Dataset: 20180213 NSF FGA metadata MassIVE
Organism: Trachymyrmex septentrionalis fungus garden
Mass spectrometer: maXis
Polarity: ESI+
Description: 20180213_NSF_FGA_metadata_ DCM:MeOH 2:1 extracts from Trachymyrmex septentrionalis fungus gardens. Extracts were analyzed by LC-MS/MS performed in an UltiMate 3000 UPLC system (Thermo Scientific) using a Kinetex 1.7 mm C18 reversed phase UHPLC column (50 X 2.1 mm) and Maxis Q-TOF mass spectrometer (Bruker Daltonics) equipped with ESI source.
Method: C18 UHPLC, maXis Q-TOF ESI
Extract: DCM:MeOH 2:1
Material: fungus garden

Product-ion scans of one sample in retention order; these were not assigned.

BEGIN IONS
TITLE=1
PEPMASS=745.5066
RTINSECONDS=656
177.0032 13
195.0015 100
196.0121 8
281.1571 9
335.2188 12
345.2927 7
368.1429 6
404.2851 6
551.5244 14
553.5196 7
573.4863 12
676.5798 15
743.4575 7
743.5106 15
END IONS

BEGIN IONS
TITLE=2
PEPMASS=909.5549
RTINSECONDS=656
217.0836 11
221.0831 9
303.0778 9
355.0726 14
358.0628 9
429.0945 13
539.2396 15
539.2786 13
588.2221 14
649.9374 9
739.4843 11
873.5774 12
907.5304 10
909.5498 100
END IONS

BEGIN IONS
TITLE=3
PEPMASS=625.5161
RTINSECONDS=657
117.9657 6
167.9990 8
228.9610 6
255.1044 6
347.2168 79
348.2271 14
455.9827 15
475.9785 9
540.0134 11
541.0190 7
559.0077 7
559.5270 7
622.0297 100
623.0103 20
END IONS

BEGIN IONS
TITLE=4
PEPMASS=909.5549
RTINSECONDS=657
132.9762 8
198.9716 7
239.1019 8
241.1062 9
510.1903 6
514.1863 7
539.2255 14
540.2308 7
587.2281 22
588.2323 13
611.5361 7
838.3868 8
865.5269 8
909.5580 100
END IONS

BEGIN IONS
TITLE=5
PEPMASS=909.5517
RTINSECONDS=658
216.9588 7
278.9743 8
310.1446 6
356.0830 6
399.2076 6
539.2644 7
540.2418 8
590.2088 7
756.9997 8
769.5002 6
819.5618 8
868.5571 7
907.6766 6
909.5466 100
END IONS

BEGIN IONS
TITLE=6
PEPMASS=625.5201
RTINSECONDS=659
248.9639 8
290.8833 7
347.2165 77
348.2229 22
393.9641 16
520.0146 8
539.9937 18
540.0150 16
540.8431 11
541.0102 13
558.0360 7
622.0405 100
623.0405 36
623.6192 9
END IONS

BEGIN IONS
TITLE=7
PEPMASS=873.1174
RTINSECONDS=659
120.9655 100
158.9631 53
226.9458 53
267.1555 75
428.2988 57
503.1553 65
504.3956 63
593.2517 54
694.9874 54
703.5384 53
706.5478 53
784.4854 70
801.6505 68
871.5499 59
END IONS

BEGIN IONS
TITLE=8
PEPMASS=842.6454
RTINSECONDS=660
128.0694 14
147.0576 14
184.0699 17
413.1952 17
477.3156 19
499.3600 18
503.2562 14
565.2383 27
566.2405 14
624.3821 14
817.2149 17
840.6000 28
840.6811 16
842.6429 100
END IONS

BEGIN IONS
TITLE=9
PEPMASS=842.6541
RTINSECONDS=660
148.9827 5
201.1246 4
217.0934 6
217.1642 4
286.9618 4
303.1956 5
341.2064 5
349.1982 7
565.2421 12
580.2828 4
730.5059 12
731.5093 6
840.6279 15
842.6466 100
END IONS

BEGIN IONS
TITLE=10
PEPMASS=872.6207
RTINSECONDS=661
173.1593 15
244.1805 15
304.2308 17
363.2767 21
369.2216 20
407.2070 14
592.2714 14
610.4550 40
725.4392 14
805.4729 15
808.5583 16
829.0281 20
869.9305 18
872.6109 100
END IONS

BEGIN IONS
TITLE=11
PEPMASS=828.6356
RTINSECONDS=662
136.1140 7
179.1016 7
207.1336 14
225.1511 8
257.1346 6
268.0917 9
391.2752 47
392.2794 27
453.3349 8
575.4396 15
584.2818 7
716.5292 6
793.5480 8
828.6296 100
END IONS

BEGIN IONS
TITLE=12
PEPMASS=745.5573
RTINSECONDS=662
96.0866 5
153.1638 3
195.0023 96
196.0061 6
207.2033 3
327.2909 3
521.3055 8
551.4992 14
573.5035 4
633.4345 29
634.4323 8
636.4266 3
679.5207 3
745.5616 100
END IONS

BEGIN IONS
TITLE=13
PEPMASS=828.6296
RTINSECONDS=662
149.0469 12
207.1355 14
222.1574 19
250.2556 13
257.1599 11
267.1577 15
391.2859 75
392.2780 13
575.4398 10
576.4425 11
691.5062 11
692.5693 10
720.5850 10
828.6254 100
END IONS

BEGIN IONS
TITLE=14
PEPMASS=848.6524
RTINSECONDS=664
145.0991 7
183.0755 7
213.0104 7
571.0312 7
575.3589 7
603.5007 6
605.4578 7
734.5266 8
784.5914 7
787.5980 8
844.6596 13
845.5987 8
846.6436 46
848.6569 100
END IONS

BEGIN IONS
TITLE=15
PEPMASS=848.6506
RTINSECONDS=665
128.1391 15
179.1031 11
197.0904 12
198.1540 16
279.0936 12
351.2308 15
619.3953 14
639.4018 13
844.5764 13
845.6091 19
845.6621 24
846.6230 65
846.7088 22
848.6589 100
END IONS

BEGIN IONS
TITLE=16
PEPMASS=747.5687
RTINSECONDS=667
111.1091 3
195.0030 34
196.0053 4
523.3434 9
551.4985 4
633.3956 5
633.4488 9
634.4546 3
635.4488 19
636.4401 4
745.4825 7
745.5590 18
745.6196 3
747.5729 100
END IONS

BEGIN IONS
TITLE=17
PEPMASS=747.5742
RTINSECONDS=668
95.0843 5
176.0711 4
195.0039 51
196.0025 4
217.1215 3
319.0327 3
505.2956 3
551.5071 4
552.5333 5
573.4620 4
635.4405 11
636.4517 8
745.5688 21
747.5769 100
END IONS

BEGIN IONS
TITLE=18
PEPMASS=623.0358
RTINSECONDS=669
123.9977 10
248.9810 9
331.9540 17
393.9696 16
394.9716 8
415.9644 11
415.9912 12
455.9669 10
478.0020 15
501.4014 9
540.0065 58
558.0165 27
607.2810 9
623.0389 100
END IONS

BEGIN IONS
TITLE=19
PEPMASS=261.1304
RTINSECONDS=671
110.0941 6
115.9575 10
118.9782 10
134.0805 14
143.0848 16
185.0404 15
188.0734 9
193.9659 8
214.0992 14
218.1353 11
261.1311 100
END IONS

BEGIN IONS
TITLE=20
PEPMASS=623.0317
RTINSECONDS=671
167.9291 17
287.9418 20
351.9582 17
351.9749 18
393.9712 41
415.9764 16
433.9825 21
477.9868 67
496.0325 18
540.0034 100
541.0056 25
558.0133 18
621.4047 22
623.0244 92
END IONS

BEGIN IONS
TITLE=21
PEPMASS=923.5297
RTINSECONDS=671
486.3454 11
551.2014 23
569.2222 24
601.2366 10
614.2111 11
627.2281 19
631.4789 8
645.2325 100
646.2363 52
647.2462 14
863.3958 9
891.5162 12
891.6247 8
919.7416 9
END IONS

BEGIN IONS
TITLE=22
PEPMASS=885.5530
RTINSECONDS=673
232.0919 6
391.2640 7
401.1787 5
418.9822 5
472.6718 7
575.2399 8
576.2786 5
607.0768 6
719.4921 6
749.5783 6
825.5003 9
881.3494 8
882.5944 6
885.5399 100
END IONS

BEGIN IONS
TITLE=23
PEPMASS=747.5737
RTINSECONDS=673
195.0027 61
319.2352 6
522.3088 7
523.3234 6
551.5151 5
552.5062 5
633.4327 13
634.4377 14
635.4534 23
636.4633 5
745.5626 51
745.6637 5
745.8196 4
747.5754 100
END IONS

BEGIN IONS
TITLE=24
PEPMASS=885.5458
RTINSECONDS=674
200.9639 5
226.9464 4
233.1229 6
516.2599 9
575.2097 5
575.2665 5
576.2571 5
611.1804 4
615.5342 4
743.4018 5
805.0222 5
820.3320 4
883.6498 4
885.5438 100
END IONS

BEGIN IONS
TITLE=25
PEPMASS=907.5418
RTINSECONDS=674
132.9799 11
143.0708 16
589.2451 12
600.9881 12
605.3793 12
633.2355 24
643.5494 16
653.0728 12
774.8262 13
815.3438 12
904.0818 11
904.5595 11
905.6646 19
907.5315 100
END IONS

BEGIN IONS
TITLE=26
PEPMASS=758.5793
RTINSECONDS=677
147.0770 18
169.9497 15
265.0562 15
297.2104 23
616.1581 22
649.4692 21
690.5993 100
690.7598 14
691.0236 15
691.5798 20
691.6376 21
726.5945 14
756.4993 19
756.5870 15
END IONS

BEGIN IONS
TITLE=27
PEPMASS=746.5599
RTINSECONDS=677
167.1758 5
195.0031 100
196.0074 9
306.9117 6
317.2008 8
390.2624 5
551.4927 7
552.5081 11
633.4326 10
634.4460 6
743.5295 10
743.5796 5
744.5200 9
746.5513 13
END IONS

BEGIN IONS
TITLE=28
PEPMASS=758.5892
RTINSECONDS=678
194.9736 12
307.1925 11
323.1895 10
325.2009 23
325.2851 12
394.2535 16
687.4486 10
690.5989 100
690.7695 11
691.5330 10
691.6147 81
691.6803 10
702.7075 13
756.9956 17
END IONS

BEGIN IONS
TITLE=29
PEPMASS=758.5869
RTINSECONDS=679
121.0998 14
181.0774 12
195.0022 31
286.9964 12
317.2114 12
584.9931 12
593.3367 13
649.4880 13
680.9957 14
690.6082 82
691.6077 100
692.6409 18
756.4659 12
756.6021 37
END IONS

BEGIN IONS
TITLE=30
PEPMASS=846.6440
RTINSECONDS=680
162.0650 10
283.2613 6
353.2729 6
473.9798 6
477.7475 6
521.3003 6
542.9168 8
618.3966 6
643.5323 7
734.5070 6
735.5381 10
764.9668 6
776.5959 7
846.6394 100
END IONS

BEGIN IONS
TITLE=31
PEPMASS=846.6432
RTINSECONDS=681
95.0841 11
173.1330 9
231.1657 9
309.2793 8
505.0042 8
530.8919 8
563.4176 8
622.3832 8
628.3903 9
734.5046 9
734.5422 8
735.5067 9
777.0458 8
846.6334 100
END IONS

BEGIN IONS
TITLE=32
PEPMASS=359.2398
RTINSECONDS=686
224.1354 20
229.1559 23
276.0285 12
359.2435 100
END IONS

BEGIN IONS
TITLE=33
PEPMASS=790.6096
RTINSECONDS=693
173.1598 7
198.9722 8
318.2738 7
337.2303 6
340.2818 6
379.2397 6
402.2573 11
420.2526 10
423.1168 6
720.5836 8
722.6293 100
723.6370 54
724.6344 13
788.5896 10
END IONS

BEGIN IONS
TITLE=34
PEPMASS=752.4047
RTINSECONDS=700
142.0916 5
217.1048 6
313.0148 5
353.2342 12
556.2344 5
709.3783 100
710.3206 8
710.3864 46
711.3793 54
712.3817 26
713.3946 14
714.4906 7
749.5869 6
750.6124 6
END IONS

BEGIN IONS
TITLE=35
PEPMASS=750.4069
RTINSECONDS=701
194.9998 5
362.2147 5
521.2295 4
614.9919 4
628.4395 6
655.3234 5
684.5526 4
693.3431 11
695.3301 9
709.3798 100
710.3137 7
710.3864 60
711.3750 51
712.3810 11
END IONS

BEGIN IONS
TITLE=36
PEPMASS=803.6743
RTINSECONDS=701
146.9808 9
226.9585 10
436.2434 8
609.3411 8
734.6700 23
735.6290 8
735.6758 14
735.8105 12
756.6597 9
784.6243 9
799.6294 8
800.6368 10
801.5583 10
803.6766 100
END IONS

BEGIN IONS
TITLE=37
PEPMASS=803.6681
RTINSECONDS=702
115.9663 11
146.9871 12
339.0062 9
381.4020 8
459.0134 8
557.4860 9
591.3892 11
717.4377 8
734.6503 22
735.7003 9
736.5955 10
739.3537 8
757.4359 8
803.6689 100
END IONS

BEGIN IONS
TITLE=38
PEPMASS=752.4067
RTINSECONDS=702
119.0466 11
339.2464 12
339.2911 11
353.2407 11
653.3139 20
673.4492 13
682.2441 11
709.3790 100
710.3743 58
711.3870 71
712.5473 14
713.4780 12
749.6014 13
750.6078 25
END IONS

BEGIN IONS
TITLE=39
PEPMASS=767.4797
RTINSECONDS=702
175.0713 17
198.9736 100
216.9841 20
300.3008 18
315.2145 43
475.2378 17
547.0223 12
564.7206 18
587.6212 12
763.4998 13
763.8568 23
764.2199 21
765.5552 13
767.4843 87
END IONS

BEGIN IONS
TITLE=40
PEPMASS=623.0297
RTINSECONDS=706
149.9480 15
183.1897 14
274.9232 11
311.9492 15
351.9622 15
372.9700 14
393.9757 16
415.9811 15
455.9801 19
475.9925 31
477.9899 16
540.0027 63
558.0305 17
623.0345 100
END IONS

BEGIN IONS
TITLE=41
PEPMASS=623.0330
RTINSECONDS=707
268.9915 11
292.9198 19
351.9501 12
393.9773 11
413.9780 19
415.9826 14
475.9873 21
477.9889 27
540.0080 100
553.2386 11
558.0238 35
594.2401 12
621.5123 12
623.0352 89
END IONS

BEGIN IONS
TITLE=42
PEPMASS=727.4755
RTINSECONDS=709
173.1070 13
187.0498 14
331.1867 27
457.1044 14
458.8975 13
554.5231 13
623.4961 14
661.5861 15
685.4521 17
724.8702 20
725.1779 50
725.4808 32
725.5280 26
727.4821 100
END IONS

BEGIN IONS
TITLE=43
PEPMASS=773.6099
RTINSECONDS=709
147.0901 9
149.1306 12
194.9991 22
275.1248 9
300.0832 9
355.0605 9
364.9842 9
703.3540 9
704.6202 100
705.6463 21
705.7704 13
706.6201 20
727.4108 10
770.6278 11
END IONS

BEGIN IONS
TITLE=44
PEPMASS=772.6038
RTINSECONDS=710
285.2722 7
357.0204 6
532.4213 6
576.5425 7
704.6166 100
705.6321 41
706.5680 7
706.6362 16
707.5979 8
726.5988 7
742.9928 7
768.5209 6
769.5094 8
769.7082 6
END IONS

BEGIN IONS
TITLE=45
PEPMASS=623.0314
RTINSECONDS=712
224.9793 17
331.9563 17
351.9632 21
395.9635 17
415.9585 22
455.9942 23
477.9894 49
478.9812 20
540.0076 41
540.0502 20
541.0156 35
558.0163 20
559.0168 33
623.0344 100
END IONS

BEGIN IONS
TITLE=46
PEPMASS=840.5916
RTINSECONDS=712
156.9871 8
293.2054 7
651.3699 7
665.6505 7
667.4756 8
683.9818 9
699.3989 8
704.6111 100
705.6133 62
705.7787 7
706.6191 12
707.6285 8
775.4351 7
840.5928 7
END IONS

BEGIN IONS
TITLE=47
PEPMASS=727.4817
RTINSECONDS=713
115.9637 15
175.0345 14
304.1175 13
657.4738 14
657.5224 16
658.5266 14
685.4126 21
685.4399 23
686.4596 18
690.5839 13
704.4843 15
725.5143 31
725.8206 15
727.4824 100
END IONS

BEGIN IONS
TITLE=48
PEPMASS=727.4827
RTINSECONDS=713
124.1178 15
124.9359 12
193.1199 11
198.0218 14
209.1087 13
313.1774 14
333.1989 25
407.3123 15
685.4224 16
686.4332 16
724.8323 12
725.1699 41
725.4988 43
727.4808 100
END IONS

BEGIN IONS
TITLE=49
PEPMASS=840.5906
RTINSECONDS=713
145.0934 14
249.9836 12
307.0106 12
349.1642 17
689.5605 14
704.6264 100
705.6085 68
706.6256 14
718.4703 12
727.6116 13
767.6129 14
772.5905 12
801.0438 16
836.5726 13
END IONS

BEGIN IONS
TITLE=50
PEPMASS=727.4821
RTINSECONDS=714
164.0076 12
197.0863 11
217.1102 11
247.2425 14
297.1459 14
349.2366 15
659.5599 10
685.4186 11
724.5573 11
724.8316 27
725.1619 43
725.5065 22
725.8192 13
727.4898 100
END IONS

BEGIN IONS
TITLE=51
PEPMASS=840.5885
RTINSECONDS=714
184.0184 13
228.0584 10
498.2289 10
579.0198 17
609.4999 11
686.6127 11
704.6194 100
705.0926 11
705.4920 10
705.6027 28
705.6407 15
705.7272 16
706.6031 20
714.9675 16
END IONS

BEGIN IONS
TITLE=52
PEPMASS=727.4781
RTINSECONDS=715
137.0576 13
165.0894 11
347.2247 15
385.2339 13
571.0446 14
583.3952 10
680.9908 18
685.4288 19
686.4427 14
706.0186 11
724.2837 10
725.1703 79
725.4409 18
727.4860 100
END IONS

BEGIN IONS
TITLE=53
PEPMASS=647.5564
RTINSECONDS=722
97.0974 20
107.0824 14
142.9342 16
167.9925 18
183.0371 14
213.0580 12
241.8747 12
280.2203 13
323.0350 10
469.4156 11
538.9602 23
559.2826 10
644.6052 13
647.5517 100
END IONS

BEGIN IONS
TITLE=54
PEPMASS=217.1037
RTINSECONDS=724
112.9096 12
120.0528 9
122.0852 9
135.0854 4
146.0685 6
161.1112 8
173.1152 6
201.1128 7
217.1038 100
END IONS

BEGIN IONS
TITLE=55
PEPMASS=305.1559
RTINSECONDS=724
126.0762 7
215.8830 10
305.1556 100
END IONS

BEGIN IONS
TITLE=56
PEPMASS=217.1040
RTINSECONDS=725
95.0631 19
177.1265 18
217.1045 100
END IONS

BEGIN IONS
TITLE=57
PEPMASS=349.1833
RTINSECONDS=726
208.1779 5
347.2229 4
349.1854 100
END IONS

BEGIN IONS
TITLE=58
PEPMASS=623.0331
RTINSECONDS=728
289.0115 8
291.9363 8
393.9648 18
413.9799 18
415.9773 16
455.9759 9
457.9837 9
475.9965 18
477.9886 61
478.9726 10
540.0103 75
558.0238 32
621.4321 17
623.0330 100
END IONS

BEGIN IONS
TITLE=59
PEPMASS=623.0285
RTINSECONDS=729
351.9601 12
393.9622 15
395.9548 7
413.9782 10
415.9608 9
455.9731 11
456.9890 8
457.9737 8
475.9869 17
477.9852 17
540.0025 65
541.0037 14
558.0098 23
623.0307 100
END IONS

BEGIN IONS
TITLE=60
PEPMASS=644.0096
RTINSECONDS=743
159.9754 10
314.7631 14
358.9033 11
383.7385 10
440.9381 14
450.6855 12
462.7535 14
480.7882 12
485.6678 28
510.4106 13
533.6484 13
621.3325 18
635.1838 22
644.0073 100
END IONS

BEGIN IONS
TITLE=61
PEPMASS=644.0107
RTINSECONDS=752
159.9764 18
188.8977 23
202.8645 20
206.9373 28
230.8899 41
246.8566 25
250.9412 20
316.7929 17
318.7827 25
376.8188 19
490.7072 20
524.6675 17
602.0016 28
644.0051 100
END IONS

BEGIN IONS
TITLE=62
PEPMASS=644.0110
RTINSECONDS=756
168.9827 10
214.9132 20
216.9250 10
219.8439 10
232.9253 10
261.9265 9
431.7404 13
458.3028 10
466.9401 10
470.1548 9
518.3693 10
520.7666 9
602.0330 11
644.0111 100
END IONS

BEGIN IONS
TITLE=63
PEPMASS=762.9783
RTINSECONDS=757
540.0112 40
544.0214 11
602.0214 46
603.0085 15
606.0742 12
622.0184 17
675.9673 13
677.9632 100
678.9590 23
695.9792 35
696.9780 13
721.9526 82
722.9465 18
739.9578 38
END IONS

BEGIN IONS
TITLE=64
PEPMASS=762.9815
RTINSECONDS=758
230.8881 15
502.0155 15
518.0085 23
602.0251 33
622.0157 15
675.9500 18
677.9620 100
678.9589 39
693.9874 16
695.9728 56
696.9847 18
719.9577 19
721.9482 77
739.9468 48
END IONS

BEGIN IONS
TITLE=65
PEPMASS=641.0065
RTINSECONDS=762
318.8111 36
360.7336 38
362.7211 45
386.8178 29
442.2505 31
485.1184 29
487.7238 38
490.7456 38
535.1292 32
540.0085 30
545.1193 32
563.3478 43
588.6824 31
602.0187 100
END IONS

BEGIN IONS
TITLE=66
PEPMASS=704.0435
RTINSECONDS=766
283.1229 15
346.9558 17
363.8788 14
510.2412 13
528.7606 15
568.2291 22
577.6183 15
595.6757 16
602.0542 20
642.4828 14
644.0206 100
649.2457 16
664.9914 13
685.9782 23
END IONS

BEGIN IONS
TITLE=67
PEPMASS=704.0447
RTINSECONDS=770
274.8801 15
320.9892 11
472.8220 9
530.3795 9
534.9274 13
563.0734 12
584.2846 11
601.9832 10
602.0236 20
603.0483 8
622.0231 19
644.0173 100
645.0182 15
665.9576 11
END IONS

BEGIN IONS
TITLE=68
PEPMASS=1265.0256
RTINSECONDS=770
322.9547 7
603.1730 7
622.0300 11
644.0111 100
644.1008 8
645.0219 13
646.0109 4
648.5427 4
705.9807 5
732.9285 7
739.9893 4
760.9766 5
896.6619 4
1039.4014 6
END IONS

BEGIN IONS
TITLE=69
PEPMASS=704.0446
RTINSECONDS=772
310.8688 16
311.7448 16
341.7954 15
518.0148 17
551.7164 11
562.6703 12
602.0331 19
615.9440 22
622.0182 19
643.9103 12
643.9473 15
644.0099 100
644.9216 19
645.0062 18
END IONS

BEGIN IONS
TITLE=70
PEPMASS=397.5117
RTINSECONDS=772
115.9593 100
133.9690 68
151.9810 11
238.8662 19
277.9702 20
286.9694 23
287.9757 17
288.9784 13
295.9763 18
298.9691 18
307.9735 12
316.9850 12
317.9769 16
318.9807 16
END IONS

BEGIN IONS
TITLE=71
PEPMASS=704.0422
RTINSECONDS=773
158.9685 8
239.8311 6
250.9486 13
445.2523 7
510.0620 10
539.9865 9
559.2184 6
602.0339 19
603.0133 9
621.9464 6
622.0225 12
627.6281 6
644.0042 100
645.0003 9
END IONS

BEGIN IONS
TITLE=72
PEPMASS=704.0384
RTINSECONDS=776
246.8584 9
340.9215 9
450.8562 12
477.9957 9
555.9700 17
573.6171 10
581.6918 9
602.0239 22
622.0386 25
644.0170 100
645.0172 11
645.9966 14
685.9896 9
686.9796 9
END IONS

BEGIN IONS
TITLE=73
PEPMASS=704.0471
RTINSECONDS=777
176.8754 15
204.0635 19
230.8888 17
479.8014 15
570.6761 14
576.9084 16
580.8195 15
602.0156 23
617.1527 14
622.0279 18
637.9945 15
640.9803 15
644.0106 100
645.0314 15
END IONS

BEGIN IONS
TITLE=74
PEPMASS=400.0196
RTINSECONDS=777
113.9612 24
115.9594 100
117.9603 23
126.9604 11
133.9705 86
179.9778 11
269.9359 20
296.9728 14
307.9901 11
309.9571 12
316.9772 15
327.9904 11
373.9630 18
375.9540 13
END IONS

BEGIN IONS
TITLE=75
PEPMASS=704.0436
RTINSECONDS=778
220.9348 17
409.3954 15
462.7986 12
466.7320 14
493.1766 14
534.8198 12
541.0039 10
583.0367 10
597.0363 11
602.0224 25
644.0096 100
644.2624 9
645.0103 27
653.9394 12
END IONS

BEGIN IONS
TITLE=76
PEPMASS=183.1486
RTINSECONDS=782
97.9172 14
97.9673 100
99.9524 8
100.8904 7
113.9627 16
113.9900 11
114.9624 8
118.9433 20
131.9730 8
141.9577 30
148.9491 12
151.0841 9
159.9673 12
160.9141 9
END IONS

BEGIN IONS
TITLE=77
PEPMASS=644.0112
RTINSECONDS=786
170.9319 11
229.9560 13
242.9245 9
246.9049 9
301.2142 10
392.0461 10
455.4587 9
468.8715 10
518.0168 10
519.0027 11
601.9671 17
602.0147 58
603.0352 9
644.0095 100
END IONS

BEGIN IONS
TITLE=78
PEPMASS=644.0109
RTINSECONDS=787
105.9850 13
245.9796 15
280.9785 16
331.9653 12
374.7867 11
447.1348 17
448.8526 10
542.0225 9
554.7404 12
565.0273 12
602.0242 55
603.0339 25
639.9861 11
644.0104 100
END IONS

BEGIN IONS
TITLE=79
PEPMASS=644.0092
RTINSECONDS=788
101.9921 15
246.9179 11
264.9762 13
271.9457 16
274.9279 14
297.9699 12
300.9930 10
331.9619 11
440.7198 17
466.9356 11
517.9858 15
540.0117 15
602.0228 57
644.0035 100
END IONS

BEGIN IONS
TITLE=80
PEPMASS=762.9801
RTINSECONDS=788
540.0035 40
540.0520 13
602.0294 41
655.9661 13
675.9492 26
677.9603 100
678.9579 15
693.9860 15
695.9677 62
696.9918 22
697.9668 18
721.9578 63
722.9566 15
739.9828 25
END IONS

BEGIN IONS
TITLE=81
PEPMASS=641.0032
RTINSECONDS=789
227.9750 19
371.9669 14
393.9643 14
422.7356 16
434.8411 14
451.9009 17
495.7759 13
584.9567 15
599.9631 13
601.9378 19
602.0180 100
603.0370 37
603.0999 16
622.0154 15
END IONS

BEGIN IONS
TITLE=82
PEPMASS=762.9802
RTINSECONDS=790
144.9980 13
345.8602 10
477.9943 13
540.0098 33
582.0231 14
602.0262 26
675.9433 13
677.9677 100
678.9611 15
693.9843 14
695.9756 33
721.9581 66
722.9659 16
739.9642 16
END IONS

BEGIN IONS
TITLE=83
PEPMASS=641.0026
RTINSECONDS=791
259.0070 8
373.9499 10
452.2165 8
455.9936 12
493.7874 11
538.0181 11
551.6615 11
558.7177 7
586.9921 7
600.9926 8
602.0255 100
603.0302 17
622.0371 13
637.9628 8
END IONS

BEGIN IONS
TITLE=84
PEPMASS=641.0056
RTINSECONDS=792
247.9204 18
309.9921 22
310.9840 26
320.0001 27
342.2318 22
415.9919 28
513.0384 19
518.0039 28
538.0206 26
601.8992 21
602.0229 100
602.1566 22
603.0051 22
641.0122 48
END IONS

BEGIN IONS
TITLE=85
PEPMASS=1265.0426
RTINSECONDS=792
590.7939 6
621.5786 8
622.0350 23
624.0250 10
644.0137 100
645.0430 9
688.9564 10
722.9611 6
756.7644 11
758.6384 6
845.2411 7
873.4966 5
1186.6611 5
END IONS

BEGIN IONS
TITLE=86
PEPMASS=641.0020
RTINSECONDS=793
311.8498 15
372.8531 11
374.9514 14
397.9434 12
413.9886 15
453.9900 19
499.9681 13
516.8909 18
540.0181 13
554.7717 15
559.1218 18
602.0120 100
603.0149 27
622.0242 19
END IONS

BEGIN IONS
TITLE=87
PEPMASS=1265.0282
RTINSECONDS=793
523.0301 6
566.7317 11
622.0203 9
643.9364 8
644.0129 100
644.2756 7
644.9994 10
645.0435 10
649.0736 6
918.1674 6
1055.6393 10
1115.3171 10
1181.4351 6
1261.5593 7
END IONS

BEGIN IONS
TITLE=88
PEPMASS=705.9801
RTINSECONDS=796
248.9798 8
452.8348 10
582.8814 9
601.9701 12
602.0162 57
621.9979 10
622.0307 16
644.0071 100
644.8703 11
645.0179 16
665.9722 14
685.9881 18
695.9564 9
705.9886 50
END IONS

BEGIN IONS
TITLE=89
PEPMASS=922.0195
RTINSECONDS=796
140.0675 27
236.9096 16
300.9627 16
301.1357 12
327.9308 20
364.7964 11
535.7940 13
570.7953 23
622.0369 11
711.9490 11
713.9307 13
729.9352 21
804.9195 11
922.0140 100
END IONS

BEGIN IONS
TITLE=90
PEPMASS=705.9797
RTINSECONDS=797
324.9889 10
351.9573 16
435.9619 10
439.2343 12
467.1381 13
555.9423 10
601.9205 11
602.0048 26
602.0564 22
603.2023 10
644.0073 100
644.9934 14
685.9962 11
705.9782 63
END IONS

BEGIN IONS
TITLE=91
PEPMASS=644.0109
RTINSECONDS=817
97.9058 9
222.8914 10
230.8816 7
289.9130 7
301.2184 7
341.8148 7
457.9971 9
582.1979 8
599.9804 10
602.0295 32
619.9877 16
641.4891 7
641.9811 13
644.0084 100
END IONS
